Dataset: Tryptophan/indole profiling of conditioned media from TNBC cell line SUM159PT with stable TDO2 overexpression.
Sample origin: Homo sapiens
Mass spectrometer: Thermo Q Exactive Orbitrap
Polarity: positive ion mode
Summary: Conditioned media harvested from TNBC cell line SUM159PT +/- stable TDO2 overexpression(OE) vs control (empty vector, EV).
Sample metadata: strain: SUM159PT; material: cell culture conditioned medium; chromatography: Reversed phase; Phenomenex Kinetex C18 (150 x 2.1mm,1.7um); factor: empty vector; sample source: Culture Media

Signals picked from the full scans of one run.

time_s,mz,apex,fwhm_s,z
42,219.097,3.8e4,3,-
42,276.119,3.8e4,2,-
42,178.017,3.4e4,5,-
42,383.982,3.2e4,3,-
42,403.967,3.1e4,3,-
42,239.064,2.9e4,2,-
42,77.043,2.9e4,12,-
42,172.152,2.8e4,10,-
42,167.107,2.7e4,11,-
42,121.053,2.7e4,4,-
42,158.081,2.6e4,12,-
42,195.123,2.4e4,9,-
42,213.184,2.2e4,2,-
43,381.985,6.6e4,3,-
43,71.049,2.1e4,3,-
43,211.169,1.9e4,11,-
43,159.063,2.6e5,5,-
43,171.076,2.0e5,4,-
43,141.066,1.8e5,5,-
43,137.081,1.8e5,5,-
43,142.086,1.4e5,4,-
43,134.027,1.4e5,5,-
43,158.117,8.2e4,2,-
43,119.070,7.7e4,5,-
43,145.108,4.0e4,3,-
43,189.073,3.9e4,5,-
43,249.108,3.9e4,5,-
43,223.034,3.7e4,4,-
43,126.066,3.6e4,3,-
43,150.998,3.0e4,4,-
43,128.107,2.7e4,10,-
43,145.133,2.5e4,3,-
43,151.112,2.1e4,11,-
44,192.159,2.3e5,2,-
44,283.977,4.5e4,5,-
44,303.022,1.1e5,6,-
44,255.145,1.0e5,4,-
44,242.077,8.9e4,4,-
44,194.117,3.7e4,7,-
44,187.057,2.3e4,3,-
45,181.122,1.7e4,10,-
45,324.216,1.7e4,3,-
45,475.098,5.7e4,2,-
45,275.027,3.8e4,6,-
45,246.090,3.3e4,3,-
45,351.965,3.0e4,3,-
45,279.022,2.6e4,4,-
45,235.169,2.2e4,2,-
45,176.927,2.0e4,6,-
45,101.071,1.9e5,11,-
45,175.108,1.8e5,4,-
45,261.995,1.8e5,6,-
45,227.999,1.6e5,4,-
45,280.006,1.3e5,5,-
45,252.011,8.8e4,6,-
45,136.043,6.3e4,4,-
45,69.045,6.3e4,11,-
45,272.171,4.2e4,2,-
45,197.090,3.8e4,5,-
45,111.092,3.5e4,7,-
45,277.103,3.5e4,2,-
45,161.006,3.5e4,7,-
45,127.075,3.4e4,4,-
45,153.127,3.1e4,12,-
45,234.001,2.7e4,3,-
45,111.055,2.7e4,12,-
45,72.044,2.7e4,11,-
45,143.070,2.4e4,11,-
45,159.017,2.3e4,6,-
45,143.107,2.0e4,8,-
45,112.076,1.9e4,6,-
45,208.817,1.9e4,2,-
45,182.947,1.8e4,6,-
45,189.888,1.8e4,4,-
45,190.848,1.8e4,3,-
46,194.048,1.4e5,7,-
46,284.163,1.3e5,5,-
46,164.037,8.4e4,4,-
46,273.051,6.9e4,3,-
46,202.082,5.4e4,4,-
46,216.030,5.2e4,5,-
46,141.006,5.0e4,10,-
46,173.916,4.6e4,4,-
46,95.085,4.0e4,13,-
46,119.081,4.0e4,8,-
46,103.087,3.9e4,8,-
46,175.913,2.8e4,6,-
46,142.939,2.5e4,10,-
46,198.010,2.4e4,6,-
46,238.012,2.4e4,4,-
46,166.943,2.3e4,8,-
46,214.942,2.1e4,4,-
46,213.185,1.9e4,6,-
46,192.845,1.9e4,3,-
46,131.053,1.8e4,3,-
46,241.216,1.8e4,8,-
46,74.060,5.8e5,14,-
46,102.091,4.1e5,12,1
46,251.069,1.7e5,3,-
46,206.048,6.6e4,4,-
46,148.043,5.4e4,3,-
46,156.102,3.3e4,6,-
46,182.033,3.0e4,9,-
46,115.957,2.8e4,6,-
46,164.921,2.7e4,10,-
46,128.118,2.7e4,5,-
46,89.071,2.6e4,10,-
46,158.981,2.3e4,5,-
46,133.968,2.2e4,5,-
46,173.960,1.8e4,6,-
47,99.013,5.9e4,3,-
47,100.087,2.8e4,10,-
47,168.961,2.5e4,3,-
47,135.080,2.2e4,11,-
47,151.096,2.2e4,9,-
47,211.131,2.2e4,4,-
47,107.967,2.2e4,2,-
47,190.946,2.1e4,4,-
47,157.948,2.1e4,6,-
47,148.080,2.1e4,3,-
47,187.126,1.9e4,8,-
47,269.283,1.9e4,8,-
47,127.112,1.7e4,8,-
47,252.945,1.6e4,3,-
47,232.129,4.4e4,3,-
48,85.076,3.9e5,6,-
48,122.547,2.4e5,6,-
48,174.953,1.7e5,9,-
48,213.983,1.5e5,8,-
48,131.930,1.4e5,11,-
48,149.940,1.3e5,12,-
48,218.984,8.2e4,5,-
48,199.029,8.1e4,6,-
48,109.022,8.0e4,6,-
48,156.984,7.9e4,6,-
48,126.103,6.9e4,6,-
48,189.959,6.2e4,8,-
48,234.956,5.7e4,7,-
48,151.937,4.5e4,9,-
48,167.998,4.5e4,7,-
48,293.025,4.5e4,7,-
48,174.957,4.3e4,11,-
48,215.979,4.2e4,7,-
48,229.906,3.4e4,9,-
48,170.961,3.4e4,8,-
48,177.957,3.4e4,8,-
48,111.519,3.2e4,6,-
48,126.022,3.0e4,2,-
48,94.547,2.9e4,6,-
48,170.093,2.9e4,6,-
48,277.052,2.6e4,4,-
48,239.089,2.5e4,4,-
48,203.007,2.5e4,6,-
48,190.014,2.5e4,2,-
48,127.086,2.5e4,10,-
48,123.049,2.4e4,4,-
48,168.032,2.4e4,2,-
48,143.004,2.4e4,7,-
48,131.534,2.3e4,2,-
48,144.043,2.0e4,5,-
48,217.954,1.9e4,2,-
48,185.153,1.7e4,8,-
48,91.058,1.6e4,4,-
48,118.122,1.5e5,3,-
48,299.036,6.6e4,3,-
48,138.986,5.9e4,7,-
48,204.134,5.6e4,2,-
48,141.979,4.9e4,6,-
48,278.123,3.2e4,3,-
48,171.959,3.0e4,10,-
48,236.149,2.9e4,2,-
48,65.061,2.6e4,5,-
48,180.950,2.4e4,9,-
48,157.086,2.0e4,11,-
48,111.039,3.0e5,5,-
48,110.522,8.4e4,3,-
48,140.982,5.3e4,7,-
48,193.930,3.9e4,8,-
48,73.532,3.7e4,4,-
48,83.063,3.6e4,6,-
48,133.927,3.6e4,11,-
48,182.029,3.1e4,6,-
48,100.011,2.7e4,6,-
48,228.232,1.4e4,4,-
48,137.132,1.4e4,5,-
49,255.097,2.2e5,2,-
49,162.998,1.4e5,6,-
49,269.025,7.8e4,3,-
49,223.988,5.1e4,7,-
49,257.978,3.2e4,6,-
49,155.994,3.1e4,6,-
49,117.959,3.0e4,6,-
49,207.985,2.7e4,6,-
49,141.051,2.6e4,6,-
49,96.044,2.2e4,11,-
49,154.967,2.0e4,4,-
49,254.007,1.7e4,3,-
49,124.059,1.7e4,6,-
49,137.096,1.6e4,4,-
49,94.045,5.4e5,6,-
